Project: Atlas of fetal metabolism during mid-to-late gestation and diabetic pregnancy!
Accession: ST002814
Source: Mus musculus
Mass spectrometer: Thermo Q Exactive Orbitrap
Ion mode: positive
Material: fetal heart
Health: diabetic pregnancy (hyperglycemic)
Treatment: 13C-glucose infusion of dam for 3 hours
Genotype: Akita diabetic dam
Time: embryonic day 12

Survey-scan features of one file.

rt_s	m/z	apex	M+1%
1331	297.9475	4.8e3	-
1331	178.0991	4.7e3	-
1335	219.9709	1.1e4	-
1335	125.0379	9.6e3	-
1335	212.3416	7.0e3	-
1335	175.9897	6.9e3	-
1335	140.0210	6.7e3	-
1335	180.0864	6.2e3	-
1338	180.0026	1.1e4	-
1338	174.0132	9.2e3	-
1338	304.9864	8.6e3	-
1338	167.0466	7.0e3	-
1338	183.1377	5.0e3	-
1338	277.9568	4.9e3	-
1338	191.1275	4.3e3	-
1341	156.0025	1.5e4	-
1341	120.0237	1.3e4	-
1341	82.0143	5.1e3	-
1341	143.0107	4.2e3	-
1345	182.0234	5.8e4	-
1345	165.0702	5.7e3	-
1345	338.0451	5.6e3	-
1345	145.0857	4.4e3	-
1348	240.9975	6.6e3	-
1352	212.1030	5.2e4	-
1352	212.0693	1.1e4	-
1352	179.0103	7.6e3	-
1352	224.0754	7.5e3	-
1352	269.0039	6.4e3	-
1352	175.1076	4.9e3	-
1352	171.0876	3.9e3	-
1352	284.2942	3.9e3	-
1355	97.9917	4.5e4	-
1355	212.1775	3.8e4	-
1355	239.9636	1.5e4	-
1355	200.9318	1.5e4	-
1355	165.0673	1.3e4	-
1355	304.9361	1.1e4	-
1355	220.9191	8.6e3	-
1355	110.0602	5.6e3	-
1355	236.8970	5.6e3	-
1355	183.0976	4.6e3	-
1358	139.0177	1.6e5	-
1358	123.0404	7.1e4	13
1358	137.9837	5.7e4	-
1358	212.0583	5.4e4	-
1358	186.9438	5.1e4	-
1358	162.9288	4.8e4	-
1358	120.9723	4.0e4	13
1358	290.0339	4.0e4	-
1358	122.0063	3.9e4	-
1358	203.9555	3.7e4	-
1358	291.0679	3.4e4	-
1358	275.0904	2.7e4	17
1358	136.9497	2.7e4	-
1358	96.9576	1.8e4	-
1358	166.0642	1.7e4	-
1358	163.0326	1.7e4	-
1358	157.0283	1.6e4	-
1358	261.9454	9.4e3	-
1358	314.0485	7.5e3	-
1358	159.0075	6.7e3	-
1358	124.0039	6.6e3	-
1358	143.0701	6.1e3	-
1358	201.1232	5.4e3	-
1358	103.0869	5.0e3	-
1362	212.1271	7.5e4	-
1362	202.9214	7.3e4	-
1362	274.0564	3.6e4	14
1362	124.0969	2.8e4	-
1362	226.9360	2.7e4	-
1362	268.8928	2.5e4	-
1362	356.0051	2.3e4	-
1362	340.0284	1.1e4	-
1362	395.9976	9.5e3	-
1365	212.1053	6.3e4	-
1365	212.1371	2.9e4	-
1365	202.0683	9.6e3	-
1365	211.8482	8.2e3	-
1368	304.2476	4.8e4	-
1368	273.9593	2.8e4	-
1368	394.3520	2.7e4	-
1368	217.1792	2.2e4	-
1368	438.3778	2.2e4	-
1368	350.3257	1.9e4	-
1368	482.4038	1.8e4	-
1368	331.0014	1.7e4	-
1368	340.9149	1.7e4	-
1368	408.3677	1.6e4	-
1368	173.1283	1.4e4	-
1368	287.2209	1.3e4	-
1368	126.0526	1.2e4	-
1368	362.8970	1.2e4	-
1368	424.3622	1.0e4	-
1368	247.2264	1.0e4	-
1368	274.9434	9.3e3	-
1368	188.0916	8.5e3	-
1372	278.2109	1.2e5	17
1372	290.2683	1.1e5	18
1372	432.2371	1.1e5	26
